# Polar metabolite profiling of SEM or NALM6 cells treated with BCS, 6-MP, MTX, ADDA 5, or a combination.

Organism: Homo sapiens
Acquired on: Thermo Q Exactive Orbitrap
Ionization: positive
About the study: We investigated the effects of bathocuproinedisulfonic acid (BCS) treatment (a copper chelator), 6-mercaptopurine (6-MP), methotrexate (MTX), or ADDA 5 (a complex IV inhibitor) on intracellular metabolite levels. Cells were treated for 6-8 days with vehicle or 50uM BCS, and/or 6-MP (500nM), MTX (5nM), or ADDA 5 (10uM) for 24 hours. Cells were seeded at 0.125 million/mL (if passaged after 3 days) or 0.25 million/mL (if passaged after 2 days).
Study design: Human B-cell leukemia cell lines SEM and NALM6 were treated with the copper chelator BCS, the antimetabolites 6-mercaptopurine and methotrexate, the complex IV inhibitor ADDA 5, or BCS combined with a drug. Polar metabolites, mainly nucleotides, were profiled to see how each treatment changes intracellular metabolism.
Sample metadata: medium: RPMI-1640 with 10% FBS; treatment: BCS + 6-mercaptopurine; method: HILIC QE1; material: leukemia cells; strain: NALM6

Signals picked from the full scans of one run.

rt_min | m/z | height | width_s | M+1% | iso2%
14.92 | 225.196 | 2.9e4 | 53 | - | -
14.95 | 83.060 | 4.5e5 | 46 | - | -
14.95 | 168.029 | 3.8e4 | 95 | - | -
14.95 | 203.122 | 3.6e4 | 43 | - | -
14.98 | 327.139 | 1.3e5 | 38 | - | -
14.98 | 118.079 | 6.0e4 | 29 | - | -
14.98 | 710.076 | 5.8e4 | 28 | - | -
14.98 | 734.982 | 4.7e4 | 16 | - | -
14.98 | 197.001 | 4.2e4 | 25 | - | -
14.98 | 224.055 | 4.1e4 | 11 | - | -
14.98 | 164.034 | 4.0e4 | 95 | - | -
14.98 | 525.280 | 4.0e4 | 13 | - | -
14.98 | 206.113 | 3.9e4 | 39 | - | -
14.98 | 183.040 | 3.4e4 | 102 | - | -
14.98 | 445.177 | 3.2e4 | 26 | - | -
14.98 | 174.112 | 3.2e4 | 18 | - | -
14.98 | 322.031 | 3.0e4 | 16 | - | -
14.98 | 377.984 | 3.0e4 | 16 | - | -
15.01 | 424.966 | 6.4e4 | 21 | - | -
15.03 | 315.174 | 3.4e4 | 18 | - | -
15.03 | 225.071 | 3.2e4 | 20 | - | -
15.03 | 364.023 | 3.0e4 | 62 | - | -
15.06 | 434.956 | 7.5e4 | 18 | - | -
15.12 | 286.248 | 6.0e4 | 18 | - | -
15.12 | 170.044 | 4.4e4 | 43 | - | -
15.12 | 136.075 | 4.3e4 | 159 | - | -
15.12 | 249.108 | 4.0e4 | 67 | - | -
15.12 | 113.034 | 3.9e4 | 98 | - | -
15.12 | 190.034 | 3.5e4 | 85 | - | -
15.14 | 472.912 | 5.2e4 | 25 | - | -
15.14 | 140.045 | 3.7e4 | 54 | - | -
15.14 | 82.014 | 3.4e4 | 52 | - | -
15.14 | 313.118 | 3.0e4 | 8 | - | -
15.14 | 182.045 | 2.9e4 | 8 | - | -
15.17 | 456.938 | 3.2e5 | 21 | 19 | -
15.17 | 430.000 | 2.7e5 | 18 | 12 | -
15.17 | 221.113 | 9.4e4 | 43 | - | -
15.17 | 478.920 | 6.5e4 | 18 | - | -
15.17 | 450.930 | 6.3e4 | 18 | - | -
15.17 | 121.076 | 3.8e4 | 102 | - | -
15.17 | 475.970 | 3.6e4 | 13 | - | -
15.17 | 484.254 | 3.6e4 | 26 | - | -
15.17 | 193.158 | 3.4e4 | 25 | - | -
15.17 | 196.133 | 3.0e4 | 15 | - | -
15.20 | 115.123 | 1.4e5 | 18 | - | -
15.20 | 88.087 | 5.4e4 | 64 | - | -
15.20 | 277.199 | 4.0e4 | 16 | - | -
15.20 | 190.061 | 3.4e4 | 33 | - | -
15.20 | 237.169 | 3.1e4 | 13 | - | -
15.20 | 153.102 | 3.1e4 | 15 | - | -
15.22 | 205.060 | 5.1e4 | 70 | - | -
15.22 | 97.039 | 3.0e4 | 26 | - | -
15.25 | 152.082 | 4.2e4 | 105 | - | -
15.25 | 158.081 | 3.5e4 | 36 | - | -
15.25 | 208.045 | 2.9e4 | 15 | - | -
15.28 | 102.074 | 6.8e5 | 11 | - | -
15.28 | 192.076 | 5.4e4 | 151 | - | -
15.28 | 140.070 | 4.2e4 | 111 | - | -
15.28 | 97.076 | 3.6e4 | 51 | - | -
15.28 | 201.123 | 3.5e4 | 54 | - | -
15.28 | 110.060 | 2.9e4 | 25 | - | -
15.36 | 110.071 | 3.0e4 | 21 | - | -
15.39 | 461.358 | 1.0e5 | 75 | - | -
15.39 | 140.959 | 4.2e4 | 34 | - | -
15.42 | 202.118 | 3.6e5 | 51 | - | -
15.42 | 84.044 | 2.7e5 | 36 | - | -
15.42 | 444.379 | 1.5e5 | 36 | - | -
15.42 | 102.068 | 1.3e5 | 51 | - | -
15.42 | 236.123 | 9.6e4 | 62 | - | -
15.42 | 449.337 | 9.4e4 | 36 | - | -
15.42 | 152.056 | 6.7e4 | 11 | - | -
15.42 | 368.164 | 4.9e4 | 77 | - | -
15.42 | 164.143 | 4.9e4 | 38 | - | -
15.42 | 180.109 | 4.6e4 | 57 | - | -
15.42 | 72.044 | 4.6e4 | 128 | - | -
15.42 | 271.095 | 4.5e4 | 47 | - | -
15.42 | 73.076 | 4.4e4 | 49 | - | -
15.42 | 358.367 | 4.2e4 | 41 | - | -
15.42 | 117.138 | 3.8e4 | 25 | - | -
15.42 | 216.195 | 3.8e4 | 28 | - | -
15.42 | 274.944 | 3.4e4 | 10 | - | -
15.42 | 378.901 | 3.2e4 | 10 | - | -
15.42 | 439.223 | 3.2e4 | 18 | - | -
15.42 | 431.383 | 3.1e4 | 10 | - | -
15.42 | 282.221 | 3.0e4 | 25 | - | -
15.42 | 419.113 | 2.9e4 | 16 | - | -
15.44 | 101.074 | 9.8e4 | 18 | - | -
15.44 | 172.108 | 4.8e4 | 64 | - | -
15.44 | 128.107 | 4.7e4 | 31 | - | -
15.44 | 315.174 | 4.7e4 | 10 | - | -
15.44 | 397.990 | 3.9e4 | 28 | - | -
15.44 | 137.034 | 3.5e4 | 108 | - | -
15.44 | 171.047 | 3.5e4 | 8 | - | -
15.44 | 137.046 | 3.4e4 | 69 | - | -
15.44 | 175.148 | 3.2e4 | 26 | - | -
15.44 | 245.194 | 3.2e4 | 10 | - | -
15.44 | 171.040 | 3.1e4 | 25 | - | -
15.44 | 238.166 | 3.0e4 | 25 | - | -
15.47 | 252.105 | 2.9e4 | 15 | - | -
15.47 | 390.958 | 2.8e4 | 23 | - | -
15.50 | 101.067 | 1.1e5 | 38 | - | -
15.50 | 144.102 | 4.0e4 | 49 | - | -
15.50 | 244.154 | 3.3e4 | 28 | - | -
15.52 | 304.899 | 3.8e4 | 11 | - | -
15.52 | 101.044 | 3.4e4 | 11 | - | -
15.52 | 227.066 | 3.3e4 | 20 | - | -
15.52 | 446.980 | 3.0e4 | 28 | - | -
15.55 | 226.159 | 4.2e4 | 97 | - | -
15.55 | 230.113 | 3.7e4 | 75 | - | -
15.55 | 218.066 | 3.1e4 | 15 | - | -
15.58 | 749.993 | 9.6e4 | 26 | - | -
15.58 | 410.373 | 7.3e4 | 41 | - | -
15.58 | 503.230 | 6.4e4 | 38 | - | -
15.58 | 187.180 | 4.9e4 | 105 | - | -
15.58 | 189.196 | 4.9e4 | 57 | - | -
15.58 | 157.061 | 4.2e4 | 90 | - | -
15.61 | 101.074 | 8.7e4 | 33 | - | -
15.61 | 118.050 | 4.2e4 | 75 | - | -
15.61 | 152.107 | 3.7e4 | 46 | - | -
15.61 | 338.341 | 3.6e4 | 25 | - | -
15.61 | 300.216 | 3.3e4 | 16 | - | -
15.63 | 114.066 | 4.3e4 | 38 | - | -
15.66 | 117.113 | 6.7e4 | 105 | - | -
15.66 | 305.141 | 4.8e4 | 106 | - | -
15.66 | 103.075 | 4.5e4 | 29 | - | -
15.66 | 180.029 | 4.2e4 | 57 | - | -
15.66 | 186.039 | 3.4e4 | 26 | - | -
15.69 | 412.389 | 6.3e4 | 69 | - | -
15.69 | 230.027 | 4.7e4 | 116 | - | -
15.69 | 123.091 | 4.6e4 | 111 | - | -
15.69 | 484.254 | 4.5e4 | 26 | - | -
15.69 | 507.260 | 4.1e4 | 44 | - | -
15.69 | 170.044 | 4.1e4 | 84 | - | -
15.69 | 121.028 | 3.8e4 | 59 | - | -
15.69 | 261.120 | 3.4e4 | 15 | - | -
15.69 | 525.280 | 3.3e4 | 38 | - | -
15.69 | 199.169 | 3.2e4 | 13 | - | -
15.72 | 207.097 | 1.6e5 | 34 | - | -
15.72 | 189.087 | 1.0e5 | 23 | - | -
15.72 | 367.093 | 5.4e4 | 102 | - | -
15.72 | 100.076 | 4.5e4 | 123 | - | -
15.72 | 132.065 | 4.0e4 | 39 | - | -
15.72 | 298.127 | 3.9e4 | 67 | - | -
15.72 | 149.059 | 3.8e4 | 31 | - | -
15.72 | 137.046 | 3.4e4 | 28 | - | -
15.72 | 273.032 | 3.1e4 | 23 | - | -
15.72 | 325.143 | 3.0e4 | 16 | - | -
15.72 | 348.065 | 3.0e4 | 13 | - | -
15.74 | 168.029 | 4.6e4 | 51 | - | -
15.74 | 445.382 | 3.8e4 | 75 | - | -
15.74 | 190.034 | 3.8e4 | 21 | - | -
15.74 | 145.108 | 3.7e4 | 8 | - | -
15.74 | 248.124 | 3.3e4 | 11 | - | -
15.74 | 167.106 | 3.2e4 | 18 | - | -
15.74 | 190.061 | 3.1e4 | 25 | - | -
15.74 | 178.061 | 3.1e4 | 46 | - | -
15.80 | 798.998 | 4.8e5 | 26 | 38 | 22
15.80 | 803.953 | 1.0e5 | 28 | 35 | -
15.80 | 428.384 | 8.9e4 | 38 | - | -
15.80 | 363.010 | 4.7e4 | 156 | - | -
15.80 | 221.055 | 4.4e4 | 136 | - | -
15.80 | 266.172 | 3.6e4 | 10 | - | -
15.80 | 124.041 | 3.3e4 | 26 | - | -
15.82 | 205.060 | 3.9e4 | 34 | - | -
15.82 | 118.050 | 3.2e4 | 20 | - | -
15.91 | 112.050 | 5.0e4 | 90 | - | -
15.91 | 118.122 | 4.3e4 | 23 | - | -
15.91 | 201.123 | 3.2e4 | 20 | - | -
15.99 | 96.044 | 4.8e4 | 146 | - | -
15.99 | 198.055 | 3.4e4 | 28 | - | -
16.02 | 206.113 | 5.7e4 | 46 | - | -
16.04 | 120.023 | 3.9e4 | 39 | - | -
16.04 | 293.004 | 3.0e4 | 10 | - | -
16.04 | 278.903 | 3.0e4 | 11 | - | -
16.07 | 177.127 | 4.0e4 | 34 | - | -
16.10 | 140.070 | 3.6e4 | 8 | - | -
16.10 | 168.102 | 3.3e4 | 15 | - | -
16.10 | 180.102 | 3.0e4 | 20 | - | -
16.13 | 709.791 | 4.8e4 | 21 | - | -
16.13 | 169.086 | 4.3e4 | 41 | - | -
16.13 | 507.259 | 3.9e4 | 16 | - | -
16.13 | 213.123 | 3.5e4 | 16 | - | -
16.13 | 140.045 | 3.3e4 | 26 | - | -
16.15 | 237.108 | 5.5e4 | 56 | - | -
16.15 | 157.061 | 4.5e4 | 28 | - | -
16.15 | 145.170 | 4.1e4 | 106 | - | -
16.15 | 174.112 | 3.9e4 | 21 | - | -
16.15 | 300.216 | 3.4e4 | 13 | - | -
16.15 | 375.902 | 3.1e4 | 10 | - | -
16.18 | 160.133 | 4.5e4 | 77 | - | -
16.18 | 249.108 | 4.4e4 | 36 | - | -
16.18 | 118.090 | 4.2e4 | 13 | - | -
16.18 | 100.039 | 3.8e4 | 34 | - | -
16.18 | 390.877 | 3.8e4 | 11 | - | -
16.18 | 152.057 | 3.8e4 | 20 | - | -
16.21 | 452.246 | 4.3e4 | 83 | - | -
16.21 | 168.946 | 4.0e4 | 67 | - | -
16.21 | 208.169 | 2.9e4 | 18 | - | -
16.21 | 174.001 | 2.9e4 | 20 | - | -
16.26 | 219.097 | 4.3e4 | 13 | - | -
